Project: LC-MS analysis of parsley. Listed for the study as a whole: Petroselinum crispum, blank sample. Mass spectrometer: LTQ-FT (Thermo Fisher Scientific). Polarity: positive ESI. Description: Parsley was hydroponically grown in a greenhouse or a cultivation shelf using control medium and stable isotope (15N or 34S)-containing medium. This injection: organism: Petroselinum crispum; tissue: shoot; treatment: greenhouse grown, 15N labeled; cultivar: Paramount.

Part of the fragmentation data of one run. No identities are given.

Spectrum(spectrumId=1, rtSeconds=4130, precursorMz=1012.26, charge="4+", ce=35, peak_mz=[626.12, 777.39, 786.09, 871.98, 873.29, 882.24, 922.44, 956.40, 988.04, 1089.66, 1091.54, 1092.24, 1141.20, 1142.50, 1177.86, 1179.19, 1199.15, 1226.41, 1227.32, 1228.16, 1235.92, 1383.62], abundance=[12, 19, 8, 12, 8, 9, 31, 8, 11, 100, 80, 12, 22, 16, 42, 9, 10, 8, 67, 9, 10, 11])

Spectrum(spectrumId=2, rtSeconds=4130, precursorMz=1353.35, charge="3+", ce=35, peak_mz=[509.09, 776.57, 793.17, 876.32, 1045.54, 1267.15, 1280.43, 1336.32, 1394.03, 1401.88, 1434.17, 1469.01, 1490.48, 1498.48, 1500.71, 1541.58, 1626.91, 1631.71, 1633.03, 1634.74, 1643.57, 1882.32], abundance=[21, 16, 96, 16, 15, 63, 42, 23, 46, 30, 37, 21, 18, 16, 16, 38, 20, 17, 62, 53, 100, 16])

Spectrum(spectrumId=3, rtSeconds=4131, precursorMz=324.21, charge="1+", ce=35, peak_mz=[268.15], abundance=[100])

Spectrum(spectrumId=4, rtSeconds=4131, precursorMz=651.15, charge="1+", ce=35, peak_mz=[271.04, 272.18, 434.13, 476.17, 519.22, 520.20, 566.00], abundance=[100, 96, 10, 5, 33, 91, 11])

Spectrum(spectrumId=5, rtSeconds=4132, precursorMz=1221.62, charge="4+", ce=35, peak_mz=[767.08, 866.21, 978.10, 990.09, 1064.37, 1090.06, 1090.91, 1162.98, 1166.85, 1268.71, 1274.68, 1364.57, 1370.16, 1408.65, 1442.43, 1443.34, 1480.20, 1483.02, 1485.76, 1491.48, 1492.30, 1785.12], abundance=[12, 11, 20, 68, 24, 100, 16, 11, 16, 28, 24, 13, 84, 28, 47, 19, 34, 15, 47, 100, 13, 16])

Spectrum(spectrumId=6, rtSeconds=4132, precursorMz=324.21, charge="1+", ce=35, peak_mz=[268.09], abundance=[100])

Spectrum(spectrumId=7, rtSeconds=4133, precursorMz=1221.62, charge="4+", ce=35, peak_mz=[778.11, 779.06, 889.93, 978.19, 990.10, 991.02, 1053.81, 1090.02, 1137.38, 1169.70, 1221.94, 1265.16, 1268.53, 1274.51, 1280.53, 1296.69, 1297.59, 1395.64, 1441.82, 1484.98, 1491.05, 1492.03], abundance=[16, 15, 12, 31, 43, 24, 12, 83, 16, 10, 100, 14, 26, 38, 23, 21, 16, 11, 21, 14, 81, 24])

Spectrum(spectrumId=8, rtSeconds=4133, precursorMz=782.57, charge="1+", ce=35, peak_mz=[316.01, 357.33, 363.35, 402.47, 436.60, 476.42, 505.42, 520.38, 544.70, 551.87, 591.20, 593.66, 599.69, 604.04, 620.29, 648.12, 684.44, 695.54, 721.79, 735.97, 738.32, 764.58], abundance=[49, 30, 44, 55, 60, 58, 65, 39, 51, 79, 53, 30, 39, 69, 72, 67, 90, 74, 71, 100, 83, 73])

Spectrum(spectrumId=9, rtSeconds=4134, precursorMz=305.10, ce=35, peak_mz=[202.97], abundance=[100])

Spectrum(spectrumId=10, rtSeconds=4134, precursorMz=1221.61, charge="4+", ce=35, peak_mz=[583.46, 777.32, 878.13, 889.91, 977.84, 990.08, 1070.12, 1090.03, 1091.04, 1208.30, 1268.94, 1275.18, 1293.62, 1323.24, 1364.03, 1370.30, 1407.67, 1408.77, 1442.07, 1485.58, 1491.56, 1493.15], abundance=[6, 6, 5, 7, 12, 26, 6, 32, 15, 14, 15, 20, 7, 5, 7, 9, 5, 6, 28, 10, 100, 6])

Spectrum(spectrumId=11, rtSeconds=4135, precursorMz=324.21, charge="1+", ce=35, peak_mz=[268.11], abundance=[100])

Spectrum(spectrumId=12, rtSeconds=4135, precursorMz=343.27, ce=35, peak_mz=[307.13, 314.37, 325.22], abundance=[5, 6, 100])

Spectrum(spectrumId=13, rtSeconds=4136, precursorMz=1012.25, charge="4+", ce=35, peak_mz=[353.04, 733.27, 775.17, 872.36, 884.17, 917.15, 931.57, 988.17, 993.47, 1045.46, 1078.52, 1090.00, 1091.10, 1091.99, 1141.82, 1176.96, 1178.04, 1179.07, 1199.22, 1208.72, 1227.67, 1383.78], abundance=[11, 40, 16, 25, 11, 26, 26, 19, 13, 18, 11, 100, 15, 34, 27, 11, 21, 12, 30, 17, 77, 12])

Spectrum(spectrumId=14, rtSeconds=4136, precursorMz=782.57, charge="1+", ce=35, peak_mz=[274.81, 279.07, 302.89, 315.25, 340.19, 444.13, 474.42, 492.44, 520.14, 535.21, 537.34, 542.47, 602.42, 606.80, 619.52, 620.28, 651.18, 714.29, 717.97, 738.85, 749.82, 764.22], abundance=[20, 39, 20, 36, 40, 18, 45, 33, 75, 21, 21, 21, 51, 59, 48, 35, 73, 34, 100, 22, 32, 35])

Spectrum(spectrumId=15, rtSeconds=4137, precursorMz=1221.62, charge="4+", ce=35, peak_mz=[455.07, 777.79, 866.30, 878.19, 977.94, 989.48, 990.14, 1058.78, 1089.99, 1091.07, 1142.84, 1175.70, 1203.43, 1274.88, 1413.54, 1478.96, 1484.74, 1485.52, 1491.00, 1492.19, 1573.07, 1626.69], abundance=[7, 11, 7, 12, 15, 9, 31, 10, 100, 13, 9, 7, 13, 40, 7, 17, 32, 8, 23, 8, 8, 13])

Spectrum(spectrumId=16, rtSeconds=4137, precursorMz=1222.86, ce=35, peak_mz=[413.27, 437.26, 549.98, 561.44, 745.76, 778.25, 817.50, 875.29, 878.18, 979.12, 991.09, 1063.39, 1089.98, 1090.99, 1111.00, 1115.32, 1153.84, 1176.86, 1180.39, 1204.18, 1208.62, 1222.77], abundance=[12, 11, 16, 25, 24, 28, 13, 15, 13, 38, 22, 100, 50, 51, 29, 22, 17, 28, 100, 17, 17, 19])

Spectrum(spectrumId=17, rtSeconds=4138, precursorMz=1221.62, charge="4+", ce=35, peak_mz=[442.06, 745.94, 767.05, 778.07, 866.21, 877.47, 879.41, 890.17, 957.90, 978.15, 979.16, 990.02, 990.97, 1085.51, 1089.81, 1090.82, 1161.90, 1203.35, 1223.15, 1274.19, 1490.50, 1491.17], abundance=[9, 11, 28, 18, 13, 13, 16, 22, 8, 43, 10, 100, 14, 10, 75, 26, 9, 30, 27, 21, 56, 16])

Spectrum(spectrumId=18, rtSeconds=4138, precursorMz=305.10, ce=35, peak_mz=[202.97], abundance=[100])

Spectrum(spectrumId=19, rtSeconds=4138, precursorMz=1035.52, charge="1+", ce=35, peak_mz=[383.24, 743.11, 855.33, 872.76, 873.56, 947.26, 960.82, 981.32, 999.15, 999.82, 1001.77, 1015.86, 1017.30], abundance=[5, 8, 5, 11, 11, 6, 8, 12, 7, 6, 4, 7, 100])

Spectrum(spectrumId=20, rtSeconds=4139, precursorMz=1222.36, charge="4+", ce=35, peak_mz=[413.20, 778.10, 878.07, 978.02, 990.16, 1077.49, 1089.93, 1091.03, 1104.92, 1175.83, 1225.29, 1274.25, 1306.06, 1354.67, 1407.64, 1408.44, 1441.61, 1474.42, 1485.32, 1491.32, 1531.38, 1818.55], abundance=[15, 15, 15, 32, 14, 23, 81, 23, 25, 34, 21, 38, 16, 15, 13, 30, 28, 16, 32, 100, 14, 25])

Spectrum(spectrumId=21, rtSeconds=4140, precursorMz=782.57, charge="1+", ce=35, peak_mz=[252.62, 395.46, 450.40, 521.21, 529.73, 587.49, 599.18, 605.06, 619.87, 653.11, 654.16, 656.56, 691.65, 698.02, 714.21, 723.27, 736.30, 739.11, 760.94, 764.04, 764.70, 773.56], abundance=[18, 31, 35, 25, 31, 25, 67, 14, 18, 67, 23, 39, 14, 22, 56, 57, 20, 48, 47, 21, 100, 76])

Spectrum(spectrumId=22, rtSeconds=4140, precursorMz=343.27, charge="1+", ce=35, peak_mz=[307.23, 314.34, 325.27], abundance=[5, 5, 100])

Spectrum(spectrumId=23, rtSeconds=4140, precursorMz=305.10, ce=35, peak_mz=[202.97], abundance=[100])

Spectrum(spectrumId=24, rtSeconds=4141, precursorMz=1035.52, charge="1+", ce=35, peak_mz=[743.41, 809.55, 823.10, 873.37, 905.63, 941.60, 1005.52, 1013.07, 1017.29], abundance=[4, 4, 6, 6, 11, 6, 12, 6, 100])

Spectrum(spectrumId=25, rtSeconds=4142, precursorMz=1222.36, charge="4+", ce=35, peak_mz=[625.08, 665.88, 777.93, 978.07, 989.98, 990.99, 1007.18, 1069.85, 1074.63, 1089.99, 1157.24, 1222.00, 1275.02, 1297.51, 1307.50, 1441.84, 1479.60, 1482.05, 1485.60, 1491.33, 1764.04], abundance=[5, 9, 6, 11, 26, 11, 5, 9, 6, 39, 5, 65, 13, 7, 4, 28, 9, 9, 26, 100, 7])

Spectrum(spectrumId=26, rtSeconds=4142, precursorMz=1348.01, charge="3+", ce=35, peak_mz=[514.02, 611.61, 777.12, 778.13, 865.78, 1045.15, 1138.98, 1140.55, 1276.39, 1277.17, 1382.77, 1383.46, 1433.23, 1434.20, 1489.91, 1490.53, 1505.74, 1540.46, 1584.41, 1632.85, 1633.56, 1634.54], abundance=[12, 16, 45, 12, 9, 31, 9, 13, 19, 9, 82, 60, 80, 25, 79, 74, 16, 16, 14, 100, 70, 15])

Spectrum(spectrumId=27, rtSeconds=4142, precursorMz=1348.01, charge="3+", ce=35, peak_mz=[611.21, 778.04, 803.94, 1026.39, 1043.59, 1138.65, 1175.22, 1176.04, 1176.83, 1178.38, 1381.84, 1382.99, 1383.64, 1431.98, 1432.77, 1489.56, 1490.21, 1491.18, 1625.01, 1632.17, 1632.86], abundance=[6, 6, 5, 5, 8, 6, 10, 7, 13, 10, 11, 37, 30, 10, 22, 41, 60, 5, 8, 14, 100])

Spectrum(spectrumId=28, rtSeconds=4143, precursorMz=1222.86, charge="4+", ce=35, peak_mz=[878.20, 879.03, 990.18, 1064.40, 1090.04, 1091.09, 1114.83, 1222.95, 1275.22, 1402.67, 1408.48, 1409.16, 1441.90, 1442.84, 1443.97, 1485.89, 1491.68, 1499.14, 1684.19, 1722.52, 1912.45, 1946.44], abundance=[24, 9, 18, 10, 29, 16, 9, 17, 32, 17, 33, 10, 10, 49, 12, 71, 100, 11, 12, 9, 9, 14])

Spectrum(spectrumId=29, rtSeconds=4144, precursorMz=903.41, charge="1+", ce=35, peak_mz=[651.30, 723.27, 741.34, 867.26], abundance=[14, 6, 100, 5])

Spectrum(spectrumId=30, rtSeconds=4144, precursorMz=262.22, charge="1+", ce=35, peak_mz=[203.10], abundance=[100])

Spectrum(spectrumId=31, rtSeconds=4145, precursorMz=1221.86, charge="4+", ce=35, peak_mz=[655.01, 663.08, 778.17, 878.00, 890.07, 960.48, 978.00, 989.89, 1089.95, 1091.04, 1114.65, 1175.93, 1221.54, 1222.15, 1274.97, 1370.56, 1408.50, 1442.46, 1461.33, 1485.66, 1491.67, 1590.39], abundance=[10, 9, 21, 15, 14, 10, 39, 49, 100, 16, 27, 25, 25, 64, 62, 11, 18, 27, 14, 46, 88, 12])

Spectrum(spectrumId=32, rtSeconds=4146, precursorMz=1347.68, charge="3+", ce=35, peak_mz=[611.49, 628.87, 775.65, 776.97, 1045.22, 1092.09, 1132.97, 1177.43, 1227.72, 1276.08, 1277.53, 1278.36, 1382.68, 1383.34, 1433.07, 1433.83, 1489.98, 1490.95, 1492.70, 1540.80, 1633.36, 1634.08], abundance=[19, 14, 10, 8, 10, 11, 17, 10, 13, 13, 14, 10, 19, 36, 57, 15, 100, 33, 14, 18, 77, 11])

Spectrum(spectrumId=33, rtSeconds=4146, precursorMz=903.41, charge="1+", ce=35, peak_mz=[619.28, 651.39, 723.24, 741.23, 867.25], abundance=[7, 12, 10, 100, 4])

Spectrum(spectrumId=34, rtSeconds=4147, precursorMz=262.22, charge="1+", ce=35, peak_mz=[203.09], abundance=[100])

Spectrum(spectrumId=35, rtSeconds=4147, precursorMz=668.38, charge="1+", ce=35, peak_mz=[201.04, 217.41, 235.04, 251.18, 255.01, 296.19, 327.13, 408.32, 424.29, 438.00, 457.54, 471.31, 474.46, 488.59, 498.41, 533.82, 624.16, 628.65, 632.24, 633.01, 649.73, 650.62], abundance=[28, 19, 17, 23, 40, 17, 42, 30, 35, 22, 19, 100, 28, 44, 18, 19, 25, 24, 44, 76, 65, 96])

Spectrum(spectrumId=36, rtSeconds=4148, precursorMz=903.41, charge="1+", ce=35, peak_mz=[618.38, 651.49, 652.40, 724.35, 741.17, 742.31], abundance=[4, 4, 11, 10, 21, 100])

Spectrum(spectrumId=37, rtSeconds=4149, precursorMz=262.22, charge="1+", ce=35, peak_mz=[203.11], abundance=[100])

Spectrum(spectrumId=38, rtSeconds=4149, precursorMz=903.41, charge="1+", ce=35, peak_mz=[651.37, 723.27, 741.33], abundance=[15, 10, 100])

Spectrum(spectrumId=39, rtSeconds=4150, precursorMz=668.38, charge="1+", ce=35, peak_mz=[219.38, 235.13, 255.94, 286.94, 295.16, 310.07, 327.09, 392.01, 397.40, 425.56, 457.56, 470.75, 471.49, 481.68, 488.94, 578.24, 588.71, 622.21, 633.20, 640.58, 650.30, 651.07], abundance=[41, 24, 18, 30, 18, 18, 100, 22, 29, 23, 28, 39, 49, 23, 38, 34, 28, 41, 92, 20, 73, 18])

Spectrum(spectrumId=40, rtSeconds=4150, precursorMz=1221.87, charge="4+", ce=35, peak_mz=[867.27, 878.16, 977.96, 990.11, 1026.54, 1062.64, 1089.98, 1203.55, 1221.94, 1274.48, 1275.49, 1276.64, 1305.57, 1320.85, 1369.83, 1408.23, 1442.06, 1465.16, 1486.63, 1487.96, 1491.30, 1911.44], abundance=[7, 23, 9, 40, 10, 11, 80, 10, 83, 35, 15, 8, 12, 8, 36, 35, 21, 9, 24, 7, 100, 9])

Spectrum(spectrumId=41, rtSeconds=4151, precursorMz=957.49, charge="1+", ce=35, peak_mz=[673.37, 705.42, 777.53, 794.82, 795.42, 903.30, 921.44], abundance=[9, 14, 9, 10, 100, 8, 6])

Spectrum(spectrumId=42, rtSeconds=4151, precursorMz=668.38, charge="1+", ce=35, peak_mz=[206.88, 235.02, 250.94, 327.11, 421.11, 455.38, 471.43, 485.60, 488.02, 488.94, 492.16, 513.48, 554.97, 572.02, 599.01, 601.23, 602.89, 608.45, 624.47, 633.08, 649.21, 650.63], abundance=[46, 93, 23, 100, 23, 36, 44, 54, 41, 27, 37, 22, 34, 23, 28, 35, 80, 27, 21, 46, 34, 65])

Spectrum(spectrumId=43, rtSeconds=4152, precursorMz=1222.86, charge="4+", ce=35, peak_mz=[878.06, 879.09, 891.05, 989.87, 991.08, 1090.30, 1091.12, 1176.62, 1223.14, 1267.77, 1275.19, 1370.14, 1370.89, 1408.61, 1426.06, 1436.17, 1441.69, 1442.81, 1471.43, 1485.90, 1491.74, 1492.75], abundance=[9, 14, 11, 23, 16, 17, 12, 37, 13, 21, 51, 17, 14, 20, 11, 36, 14, 26, 19, 15, 100, 28])

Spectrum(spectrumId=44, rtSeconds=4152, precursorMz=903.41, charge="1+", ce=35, peak_mz=[620.54, 651.34, 652.32, 724.30, 741.39, 742.28], abundance=[4, 6, 7, 11, 21, 100])

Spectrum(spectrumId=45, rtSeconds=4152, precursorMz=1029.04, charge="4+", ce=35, peak_mz=[427.08, 630.16, 646.87, 700.89, 736.96, 829.34, 831.34, 867.18, 981.74, 984.67, 988.94, 1010.77, 1074.71, 1144.36, 1164.85, 1190.22, 1218.26, 1262.14, 1281.67, 1383.86, 1387.07, 1411.99], abundance=[42, 39, 42, 44, 23, 33, 25, 31, 39, 40, 25, 74, 100, 24, 43, 30, 28, 42, 34, 38, 31, 27])

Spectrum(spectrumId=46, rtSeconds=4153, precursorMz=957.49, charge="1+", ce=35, peak_mz=[673.44, 705.41, 777.43, 795.41, 903.41, 921.44], abundance=[7, 13, 7, 100, 5, 5])

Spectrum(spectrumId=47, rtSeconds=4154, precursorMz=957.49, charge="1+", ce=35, peak_mz=[706.51, 778.45, 795.33, 796.40, 922.35], abundance=[9, 10, 15, 100, 6])

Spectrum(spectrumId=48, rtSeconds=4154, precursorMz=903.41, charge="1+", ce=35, peak_mz=[652.37, 741.46, 742.35, 868.23, 886.37], abundance=[8, 16, 100, 6, 5])

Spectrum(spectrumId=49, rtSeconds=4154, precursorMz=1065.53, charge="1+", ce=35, peak_mz=[903.57, 1029.36, 1046.82, 1047.44], abundance=[4, 53, 15, 100])

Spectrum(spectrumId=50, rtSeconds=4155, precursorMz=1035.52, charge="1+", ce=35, peak_mz=[313.14, 617.38, 651.38, 873.52, 1017.01, 1017.62], abundance=[7, 6, 7, 5, 100, 30])

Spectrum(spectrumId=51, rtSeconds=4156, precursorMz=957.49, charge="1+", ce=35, peak_mz=[673.31, 705.36, 777.46, 795.33, 903.38, 921.40], abundance=[6, 10, 8, 100, 4, 5])

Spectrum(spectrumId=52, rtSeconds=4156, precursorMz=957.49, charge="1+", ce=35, peak_mz=[674.12, 706.52, 778.48, 795.87, 796.53, 820.38, 886.25, 904.47, 922.36], abundance=[12, 14, 11, 56, 100, 5, 4, 7, 7])

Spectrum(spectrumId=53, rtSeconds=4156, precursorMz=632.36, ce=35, peak_mz=[417.12, 435.36, 561.34, 579.29], abundance=[16, 100, 6, 91])

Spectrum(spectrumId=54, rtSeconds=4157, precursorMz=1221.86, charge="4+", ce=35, peak_mz=[473.60, 565.68, 660.40, 764.34, 766.13, 766.91, 778.22, 846.14, 877.62, 879.28, 903.18, 977.65, 979.19, 990.04, 991.26, 1090.02, 1091.01, 1101.62, 1222.10, 1407.81, 1491.55, 1756.18], abundance=[14, 19, 9, 12, 13, 14, 29, 9, 24, 18, 11, 32, 11, 46, 11, 100, 45, 10, 91, 19, 19, 19])

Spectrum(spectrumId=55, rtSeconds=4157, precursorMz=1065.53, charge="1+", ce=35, peak_mz=[867.35, 917.30, 1029.14, 1029.80, 1047.33], abundance=[5, 5, 51, 4, 100])

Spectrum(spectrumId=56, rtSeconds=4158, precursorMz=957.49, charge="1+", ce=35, peak_mz=[674.46, 706.43, 778.49, 795.49, 796.39, 904.48, 922.33], abundance=[8, 16, 8, 24, 100, 8, 7])

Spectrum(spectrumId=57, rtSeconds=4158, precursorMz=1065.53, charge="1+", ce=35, peak_mz=[379.80, 683.61, 867.45, 1029.29, 1046.82, 1047.45], abundance=[5, 6, 9, 76, 21, 100])

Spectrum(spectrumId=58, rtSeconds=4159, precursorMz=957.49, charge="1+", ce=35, peak_mz=[707.40, 779.67, 795.33, 796.53, 797.44, 905.40, 923.45], abundance=[9, 5, 8, 22, 100, 8, 7])

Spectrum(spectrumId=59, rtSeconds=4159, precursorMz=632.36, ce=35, peak_mz=[417.35, 435.32, 579.29, 597.11, 604.41, 614.40], abundance=[18, 83, 100, 4, 5, 8])

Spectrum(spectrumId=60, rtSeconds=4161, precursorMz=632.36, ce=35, peak_mz=[417.31, 435.32, 579.29, 596.72, 614.48], abundance=[14, 96, 100, 5, 6])

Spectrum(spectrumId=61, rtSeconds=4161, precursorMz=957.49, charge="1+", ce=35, peak_mz=[675.52, 706.33, 707.47, 779.45, 795.41, 796.46, 797.33, 821.39, 887.34, 905.49, 923.41, 941.28], abundance=[4, 5, 18, 9, 9, 33, 100, 7, 5, 9, 7, 6])

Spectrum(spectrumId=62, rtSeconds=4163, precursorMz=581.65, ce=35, peak_mz=[250.04, 287.31, 294.35, 302.14, 326.17, 369.31, 399.49, 411.12, 417.28, 437.22, 449.07, 451.48, 465.12, 493.42, 506.70, 507.34, 523.18, 535.26, 537.10, 563.45, 564.31, 572.71], abundance=[20, 22, 30, 25, 20, 24, 22, 18, 36, 30, 20, 34, 18, 31, 21, 21, 21, 23, 19, 100, 41, 24])

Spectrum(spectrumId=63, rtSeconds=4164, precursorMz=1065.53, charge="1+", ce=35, peak_mz=[962.61, 1030.42, 1048.27], abundance=[8, 24, 100])
